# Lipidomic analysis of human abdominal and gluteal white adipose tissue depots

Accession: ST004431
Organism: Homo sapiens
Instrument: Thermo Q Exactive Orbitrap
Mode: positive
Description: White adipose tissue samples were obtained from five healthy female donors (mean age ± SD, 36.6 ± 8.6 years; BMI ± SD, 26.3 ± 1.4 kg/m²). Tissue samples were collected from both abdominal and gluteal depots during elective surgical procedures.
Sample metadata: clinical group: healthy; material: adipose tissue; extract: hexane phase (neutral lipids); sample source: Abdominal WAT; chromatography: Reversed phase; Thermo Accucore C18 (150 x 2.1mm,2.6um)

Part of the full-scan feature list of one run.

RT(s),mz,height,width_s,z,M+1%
1385,489.399,2.2e5,572,-,-
1388,523.473,5.0e5,13,-,-
1388,1153.011,4.7e5,24,1,99
1388,991.791,4.7e5,18,1,77
1388,1061.722,4.4e5,13,-,-
1390,852.913,1.3e6,13,1,62
1390,853.738,1.3e6,13,-,-
1390,915.717,5.4e5,13,-,-
1390,1126.995,5.3e5,29,-,-
1390,993.731,5.2e5,18,-,-
1390,313.274,4.9e5,611,-,-
1390,871.813,3.0e5,13,-,-
1390,344.228,1.3e5,18,-,-
1393,895.773,9.8e5,18,1,68
1393,894.798,5.7e5,18,-,-
1393,795.728,4.5e5,335,-,-
1393,1008.896,4.1e5,34,-,-
1393,927.818,2.3e5,21,-,-
1396,591.572,1.5e6,16,1,36
1396,874.824,1.2e6,18,1,77
1396,958.778,8.0e5,10,-,-
1396,565.521,7.8e5,11,1,48
1396,949.820,7.2e5,16,1,69
1396,939.776,4.7e5,26,1,79
1396,1100.979,3.6e5,24,1,90
1396,613.561,3.6e5,580,-,-
1396,619.567,3.4e5,29,-,-
1396,980.861,2.8e5,11,-,-
1396,380.338,2.7e5,24,-,-
1396,900.839,2.5e5,16,-,-
1396,453.326,2.3e5,580,-,-
1396,963.891,1.9e5,10,-,-
1398,1010.913,1.3e6,24,1,75
1398,971.886,1.1e6,45,-,-
1398,980.814,7.4e5,16,1,49
1398,887.747,5.2e5,32,-,-
1398,1031.822,4.7e5,16,1,64
1398,549.489,4.7e5,21,-,-
1398,910.752,3.8e5,16,-,-
1398,909.748,3.5e5,13,-,-
1398,792.709,3.0e5,282,-,-
1398,636.557,2.6e5,24,-,-
1398,977.850,2.0e5,11,-,-
1398,527.436,1.8e5,45,-,-
1398,629.554,1.6e5,24,-,-
1398,253.216,1.3e5,32,-,-
1401,796.740,1.3e6,58,1,53
1401,593.551,8.1e5,26,1,43
1401,822.793,6.7e5,16,-,-
1401,482.406,5.5e5,650,-,-
1401,955.749,4.0e5,11,-,-
1401,982.767,3.3e5,18,-,-
1401,728.517,2.7e5,42,-,-
1401,563.504,2.6e5,11,-,-
1401,856.746,2.5e5,29,-,-
1401,769.711,2.3e5,181,-,-
1401,830.729,2.0e5,16,-,-
1403,892.926,1.5e6,18,1,60
1403,869.757,1.5e6,16,1,81
1403,868.782,1.3e6,32,-,-
1403,965.777,1.3e6,13,1,64
1403,591.536,9.1e5,16,1,50
1403,892.906,8.5e5,13,-,-
1403,589.556,6.7e5,42,-,-
1403,566.889,2.7e5,32,-,-
1403,759.221,1.7e5,26,-,-
1403,285.243,1.4e5,50,-,-
1406,846.756,1.1e6,279,1,54
1406,383.205,5.2e5,42,-,-
1406,413.267,5.1e5,34,-,-
1406,882.762,4.6e5,32,-,-
1406,855.776,3.8e5,21,-,-
1406,818.724,3.1e5,198,-,-
1406,393.291,3.0e5,29,-,-
1406,488.873,2.2e5,29,-,-
1406,447.904,2.0e5,11,-,-
1406,740.677,1.9e5,24,-,-
1406,634.877,1.9e5,29,-,-
1406,624.848,1.8e5,21,-,-
1406,641.467,1.6e5,16,-,-
1409,565.555,9.8e5,24,1,50
1409,966.888,3.5e5,32,-,-
1409,839.789,3.3e5,58,-,-
1409,300.290,3.0e5,585,-,-
1409,1038.982,2.5e5,16,-,-
1409,945.825,2.2e5,11,-,-
1409,772.543,1.9e5,40,-,-
1411,793.764,1.4e6,13,1,49
1411,631.567,8.6e5,16,1,48
1411,508.385,5.1e5,282,-,-
1411,1182.047,4.6e5,37,-,-
1411,419.248,3.7e5,588,-,-
1411,283.263,3.2e5,45,-,-
1411,908.779,2.5e5,21,-,-
1411,280.163,2.0e5,21,-,-
1411,365.106,1.6e5,61,-,-
1411,531.409,1.5e5,21,-,-
1414,932.740,1.5e6,16,1,68
1414,1073.791,8.5e5,18,1,70
1414,995.783,8.0e5,21,-,-
